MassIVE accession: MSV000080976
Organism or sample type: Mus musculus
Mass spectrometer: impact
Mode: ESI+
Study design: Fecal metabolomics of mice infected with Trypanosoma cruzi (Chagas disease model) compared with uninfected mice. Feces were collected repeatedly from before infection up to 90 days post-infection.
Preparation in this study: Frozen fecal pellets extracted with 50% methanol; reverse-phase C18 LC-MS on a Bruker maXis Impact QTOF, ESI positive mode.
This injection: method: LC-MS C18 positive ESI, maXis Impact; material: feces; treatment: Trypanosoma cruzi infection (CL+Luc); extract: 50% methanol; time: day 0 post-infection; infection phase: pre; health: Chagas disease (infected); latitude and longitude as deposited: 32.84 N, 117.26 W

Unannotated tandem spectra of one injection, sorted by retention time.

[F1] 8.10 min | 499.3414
481.328 (2), 497.337 (8), 497.360 (9), 499.342 (100)

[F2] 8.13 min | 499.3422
497.327 (14), 499.341 (100)

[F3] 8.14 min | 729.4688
99.088 (3), 115.083 (2), 117.097 (6), 157.126 (2), 175.136 (4), 186.129 (3), 233.177 (4), 371.245 (2), 389.258 (2), 507.276 (2), 565.321 (2), 681.400 (2), 700.470 (2), 729.471 (100)

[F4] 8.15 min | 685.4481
103.044 (3), 117.097 (6), 157.129 (2), 175.140 (5), 233.182 (2), 361.185 (2), 389.253 (2), 419.224 (2), 447.296 (2), 477.278 (2), 535.314 (2), 593.350 (2), 651.398 (3), 685.445 (100)

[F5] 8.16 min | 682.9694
87.050 (20), 117.097 (100), 157.108 (43), 175.137 (49), 186.128 (27), 233.179 (51), 313.197 (23), 331.212 (19), 419.230 (34), 447.299 (22), 477.267 (22), 651.398 (20), 679.467 (34), 681.458 (23)

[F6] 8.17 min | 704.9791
81.041 (33), 117.098 (68), 175.138 (100), 233.179 (44), 313.203 (31), 314.204 (32), 389.245 (27), 463.258 (29), 521.302 (32), 579.341 (34), 695.424 (42), 701.471 (75), 701.978 (58), 703.471 (26)

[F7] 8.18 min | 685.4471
103.045 (3), 117.097 (4), 157.110 (1), 175.138 (4), 186.128 (2), 361.192 (2), 389.254 (2), 419.229 (3), 447.302 (1), 477.277 (2), 563.383 (2), 656.443 (2), 657.446 (2), 685.445 (100)

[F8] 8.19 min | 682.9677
99.088 (74), 115.085 (60), 117.096 (94), 157.126 (49), 175.137 (60), 186.128 (61), 205.112 (55), 233.179 (48), 361.188 (82), 535.307 (61), 593.346 (70), 651.393 (56), 679.451 (100), 679.964 (53)

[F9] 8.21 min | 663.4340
81.039 (2), 115.082 (2), 117.099 (5), 175.139 (3), 215.148 (2), 313.202 (3), 389.256 (4), 433.241 (4), 491.282 (3), 607.373 (2), 634.437 (4), 634.937 (2), 660.451 (3), 663.432 (100)

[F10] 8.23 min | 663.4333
87.050 (4), 103.046 (4), 117.099 (6), 175.138 (5), 233.178 (3), 313.203 (4), 389.249 (4), 433.234 (4), 491.282 (4), 660.420 (3), 663.433 (100)

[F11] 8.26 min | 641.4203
117.097 (6), 175.138 (4), 389.257 (5), 447.272 (4), 505.302 (3), 581.375 (2), 612.411 (6), 641.418 (100)

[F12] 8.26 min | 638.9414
99.085 (62), 117.097 (100), 175.138 (65), 233.180 (65), 612.414 (93), 612.917 (62), 635.401 (47), 635.437 (67), 635.748 (67), 636.074 (65), 636.405 (87), 637.387 (91)

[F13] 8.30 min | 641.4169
81.039 (3), 89.066 (3), 115.081 (3), 117.097 (5), 331.176 (3), 389.216 (6), 447.302 (4), 582.250 (5), 612.412 (4), 612.924 (5), 639.392 (3), 641.420 (100)

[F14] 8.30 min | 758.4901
99.088 (3), 115.081 (3), 117.096 (9), 133.093 (3), 175.141 (7), 233.177 (3), 389.252 (3), 438.293 (2), 496.338 (2), 505.336 (2), 623.361 (3), 681.409 (3), 739.455 (4), 758.492 (100)

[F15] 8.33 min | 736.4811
99.087 (3), 103.044 (2), 117.097 (11), 157.111 (2), 157.129 (3), 175.137 (7), 233.181 (3), 313.203 (4), 389.253 (3), 447.297 (4), 464.264 (2), 521.302 (2), 695.424 (4), 736.479 (100)

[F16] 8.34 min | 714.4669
103.046 (2), 117.096 (2), 175.138 (6), 233.180 (2), 308.298 (2), 313.205 (2), 371.247 (2), 419.227 (2), 447.294 (2), 477.260 (2), 593.359 (2), 651.392 (2), 709.440 (3), 714.467 (100)

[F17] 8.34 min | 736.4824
117.097 (6), 157.110 (2), 175.139 (4), 233.179 (5), 313.200 (2), 331.211 (2), 389.259 (2), 405.211 (2), 447.297 (3), 521.292 (2), 579.336 (2), 695.420 (5), 707.476 (3), 736.479 (100)

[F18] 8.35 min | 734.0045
87.051 (24), 117.098 (100), 163.100 (28), 175.141 (44), 186.131 (38), 233.179 (25), 447.299 (42), 505.341 (23), 563.378 (30), 579.344 (26), 695.419 (28), 707.993 (26), 730.493 (42), 730.991 (25)

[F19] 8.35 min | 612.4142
115.083 (3), 117.098 (9), 313.203 (3), 331.215 (3), 371.244 (2), 389.258 (4), 429.289 (2), 445.286 (3), 447.299 (4), 505.346 (3), 563.377 (3), 612.416 (100)

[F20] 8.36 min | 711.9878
117.097 (100), 147.072 (23), 175.137 (61), 186.130 (23), 233.183 (24), 331.216 (24), 361.186 (38), 389.263 (25), 535.315 (33), 651.407 (48), 685.964 (30), 708.464 (49), 708.798 (25), 709.435 (46)

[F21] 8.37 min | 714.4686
103.045 (4), 117.098 (4), 157.109 (3), 157.127 (2), 175.140 (6), 186.129 (2), 361.186 (2), 447.296 (2), 477.271 (3), 505.336 (3), 593.351 (2), 651.393 (2), 709.430 (2), 714.467 (100)

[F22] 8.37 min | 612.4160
87.050 (2), 117.097 (6), 157.128 (2), 175.137 (4), 331.213 (2), 389.254 (3), 447.301 (5), 505.331 (4), 557.375 (2), 612.418 (100)

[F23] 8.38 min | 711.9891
87.052 (46), 103.044 (48), 108.092 (64), 117.096 (83), 157.125 (56), 175.140 (100), 233.182 (57), 371.242 (42), 447.299 (42), 477.264 (37), 708.463 (79), 708.789 (65), 709.137 (43), 709.455 (74)

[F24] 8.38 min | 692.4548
103.044 (3), 117.096 (4), 175.140 (4), 233.181 (3), 371.246 (3), 433.241 (3), 447.297 (4), 491.281 (4), 549.321 (3), 607.363 (4), 663.456 (3), 665.408 (6), 689.446 (6), 692.452 (100)

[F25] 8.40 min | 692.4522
117.097 (7), 157.109 (5), 157.128 (3), 175.137 (9), 179.104 (3), 186.123 (4), 233.179 (2), 375.201 (4), 447.293 (4), 549.327 (4), 607.372 (3), 663.455 (4), 689.446 (5), 692.453 (100)

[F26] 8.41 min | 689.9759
99.083 (32), 103.046 (58), 108.092 (42), 115.083 (40), 117.097 (83), 175.140 (68), 375.200 (34), 433.237 (38), 447.299 (50), 630.086 (42), 663.453 (36), 665.412 (43), 686.458 (100), 687.446 (32)

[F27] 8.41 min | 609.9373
117.097 (37), 131.075 (24), 157.106 (24), 285.265 (31), 369.354 (100), 370.361 (25), 389.252 (47), 447.297 (42), 448.293 (31), 505.335 (42), 606.404 (35), 606.704 (35), 606.895 (32), 607.050 (53)

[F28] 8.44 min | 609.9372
115.082 (39), 117.099 (100), 313.203 (26), 369.359 (36), 370.355 (26), 389.255 (58), 390.229 (33), 447.295 (39), 505.337 (32), 563.382 (30), 606.397 (42), 606.716 (28), 606.895 (35)

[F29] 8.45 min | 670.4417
87.050 (3), 117.095 (5), 175.139 (7), 233.178 (3), 331.188 (2), 389.217 (3), 389.253 (5), 447.268 (4), 505.303 (3), 621.383 (4), 641.443 (3), 641.936 (5), 642.444 (3), 670.441 (100)

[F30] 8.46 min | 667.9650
99.085 (31), 101.106 (17), 117.097 (62), 175.138 (24), 215.157 (21), 233.178 (33), 255.160 (20), 447.266 (24), 621.382 (18), 641.451 (19), 664.760 (88), 665.099 (100), 665.430 (84), 665.776 (28)

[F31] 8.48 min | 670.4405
117.059 (2), 117.094 (4), 175.139 (5), 186.131 (2), 233.182 (2), 389.220 (3), 389.254 (3), 447.255 (2), 447.295 (2), 505.323 (3), 563.353 (4), 641.432 (3), 641.935 (2), 670.440 (100)

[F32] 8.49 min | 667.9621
99.089 (22), 117.096 (25), 133.094 (19), 233.181 (25), 505.339 (18), 563.339 (20), 621.382 (16), 641.431 (18), 664.447 (25), 664.771 (67), 664.950 (24), 665.102 (100), 665.437 (82), 665.766 (32)

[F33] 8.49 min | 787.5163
99.087 (4), 115.083 (4), 117.097 (12), 157.108 (5), 157.128 (5), 175.138 (9), 186.131 (4), 233.178 (6), 389.254 (5), 447.293 (5), 505.341 (4), 739.446 (3), 740.455 (3), 787.514 (100)

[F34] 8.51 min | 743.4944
99.087 (4), 117.097 (11), 157.112 (7), 175.139 (7), 186.130 (4), 233.181 (5), 291.227 (4), 313.201 (4), 389.257 (7), 438.280 (6), 447.292 (7), 467.318 (3), 737.507 (4), 743.487 (100)

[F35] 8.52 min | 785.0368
99.086 (25), 115.080 (24), 117.098 (91), 157.126 (51), 175.137 (68), 233.179 (30), 389.250 (31), 447.297 (34), 507.281 (25), 623.359 (29), 739.448 (30), 781.032 (28), 781.528 (100), 782.030 (32)

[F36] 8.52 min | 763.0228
103.046 (46), 108.093 (34), 117.098 (100), 157.126 (33), 175.138 (70), 186.129 (58), 389.255 (77), 447.294 (54), 463.256 (42), 505.336 (38), 579.333 (33), 621.413 (43), 737.511 (43), 759.501 (73)

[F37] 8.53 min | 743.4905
99.087 (3), 103.046 (3), 115.081 (3), 117.096 (7), 157.112 (3), 157.127 (3), 175.138 (7), 233.178 (3), 389.256 (4), 419.226 (4), 447.297 (5), 651.393 (3), 709.434 (4), 743.488 (100)

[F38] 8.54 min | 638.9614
89.067 (16), 117.096 (48), 175.138 (36), 389.258 (33), 447.294 (24), 505.336 (16), 563.383 (15), 621.416 (19), 635.412 (56), 635.747 (100), 636.082 (87), 636.419 (35), 636.757 (13), 637.433 (18)

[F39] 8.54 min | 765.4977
103.044 (4), 115.085 (3), 117.097 (14), 175.138 (9), 186.130 (7), 233.179 (5), 313.200 (5), 389.250 (4), 447.294 (6), 467.308 (4), 496.336 (4), 579.332 (3), 695.420 (5), 765.501 (100)

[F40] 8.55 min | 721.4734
99.087 (4), 117.095 (10), 175.136 (4), 186.130 (5), 371.249 (4), 433.245 (3), 447.295 (3), 491.295 (4), 505.332 (3), 550.335 (3), 607.364 (3), 718.242 (3), 718.468 (4), 721.475 (100)

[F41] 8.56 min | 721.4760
99.088 (6), 103.046 (5), 115.081 (4), 117.096 (8), 175.138 (8), 186.126 (3), 233.180 (6), 375.207 (3), 389.246 (4), 433.244 (3), 491.279 (3), 563.374 (3), 692.472 (3), 721.475 (100)

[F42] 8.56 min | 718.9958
103.046 (71), 117.098 (100), 157.126 (92), 175.139 (70), 186.127 (53), 233.180 (41), 308.299 (40), 433.253 (33), 447.297 (65), 505.321 (38), 549.332 (44), 607.374 (48), 665.412 (55), 715.483 (52)

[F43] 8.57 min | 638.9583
117.095 (38), 157.127 (19), 175.140 (22), 186.128 (16), 389.255 (23), 447.291 (21), 563.374 (27), 564.380 (17), 621.419 (32), 635.415 (78), 635.746 (100), 636.087 (85), 636.423 (19), 636.742 (19)

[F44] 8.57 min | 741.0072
117.098 (97), 157.111 (56), 175.138 (73), 186.134 (44), 215.151 (42), 389.254 (55), 409.274 (56), 438.291 (70), 447.294 (50), 496.333 (45), 505.337 (45), 679.455 (41), 737.504 (100), 737.995 (52)

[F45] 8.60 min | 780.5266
117.097 (18), 133.091 (5), 151.090 (5), 157.124 (6), 175.138 (9), 186.127 (5), 233.179 (9), 313.201 (6), 447.298 (9), 496.328 (5), 667.419 (6), 776.985 (6), 778.869 (40), 780.525 (100)

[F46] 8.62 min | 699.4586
99.086 (4), 117.097 (8), 157.127 (4), 166.097 (4), 175.139 (10), 331.211 (3), 389.252 (5), 505.329 (3), 639.426 (4), 670.451 (3), 679.431 (4), 696.465 (4), 697.418 (4), 699.459 (100)

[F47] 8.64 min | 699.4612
99.087 (4), 117.097 (5), 157.109 (3), 175.139 (6), 313.203 (3), 447.266 (3), 447.292 (4), 670.456 (3), 670.951 (3), 679.449 (3), 695.983 (3), 696.467 (4), 697.419 (4), 699.459 (100)

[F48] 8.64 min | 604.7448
117.097 (57), 144.083 (43), 175.138 (100), 313.197 (47), 389.256 (77), 437.237 (40), 447.295 (54), 462.281 (47), 491.305 (75), 505.334 (60), 520.320 (38), 578.366 (36), 578.865 (38), 601.714 (36)

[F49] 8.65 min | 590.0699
87.053 (32), 117.098 (94), 157.112 (53), 175.138 (100), 382.725 (32), 389.258 (34), 393.216 (31), 447.296 (81), 505.338 (45), 509.294 (54), 519.277 (34), 563.390 (36), 567.337 (36), 587.558 (40)

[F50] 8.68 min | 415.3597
135.081 (4), 151.081 (100), 152.084 (13), 191.113 (19), 205.129 (7)

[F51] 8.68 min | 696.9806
99.085 (36), 115.081 (57), 117.097 (73), 175.137 (77), 186.127 (46), 291.223 (56), 313.199 (50), 389.226 (39), 447.291 (37), 640.090 (56), 670.968 (36), 679.426 (46), 693.467 (100), 693.977 (68)

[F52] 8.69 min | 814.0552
115.081 (43), 117.097 (95), 157.128 (62), 175.139 (78), 186.130 (57), 389.252 (32), 447.294 (25), 679.465 (25), 681.404 (26), 739.433 (26), 797.486 (37), 810.043 (64), 810.546 (100), 811.055 (34)

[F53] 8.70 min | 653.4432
89.069 (52), 117.097 (90), 133.092 (100), 175.137 (53), 177.116 (55), 331.189 (37), 454.285 (37), 477.302 (37), 505.339 (35), 595.401 (84), 595.742 (37), 650.089 (51), 650.430 (48), 650.757 (47)

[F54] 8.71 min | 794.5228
117.099 (12), 157.126 (4), 175.138 (8), 186.130 (3), 233.181 (10), 389.251 (6), 447.298 (5), 453.295 (4), 505.334 (5), 579.335 (5), 695.424 (4), 753.459 (4), 791.505 (4), 794.525 (100)

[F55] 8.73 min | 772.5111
99.087 (6), 117.097 (10), 157.110 (6), 157.127 (6), 175.138 (14), 186.127 (4), 233.179 (6), 389.251 (9), 447.293 (5), 505.337 (5), 563.375 (4), 651.392 (6), 767.469 (5), 772.508 (100)

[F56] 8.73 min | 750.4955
87.051 (7), 108.093 (4), 117.098 (10), 175.140 (12), 186.131 (4), 233.180 (6), 389.258 (7), 447.301 (5), 665.403 (5), 747.485 (15), 747.818 (14), 748.158 (13), 748.487 (7), 750.495 (100)

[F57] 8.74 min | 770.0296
89.068 (23), 99.086 (24), 115.082 (26), 117.097 (100), 157.110 (27), 157.128 (35), 175.137 (63), 233.179 (38), 389.261 (27), 447.293 (31), 505.335 (35), 563.385 (25), 766.501 (34), 767.026 (24)

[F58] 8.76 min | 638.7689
89.065 (36), 99.088 (38), 117.098 (100), 133.093 (74), 175.138 (40), 233.177 (32), 331.214 (38), 389.257 (42), 447.294 (54), 505.334 (67), 607.391 (35), 635.409 (33), 635.746 (32), 636.417 (36)

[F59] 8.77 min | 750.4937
99.087 (6), 108.094 (6), 117.097 (16), 137.112 (5), 157.108 (5), 157.128 (7), 175.136 (9), 389.252 (8), 447.292 (7), 747.487 (19), 747.818 (11), 748.158 (9), 748.492 (8), 750.492 (100)

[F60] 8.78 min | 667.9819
87.051 (33), 115.080 (34), 117.097 (100), 175.137 (35), 233.179 (46), 313.199 (28), 389.251 (67), 447.295 (62), 505.339 (46), 563.375 (40), 621.413 (40), 664.427 (73), 664.760 (45), 665.091 (41)
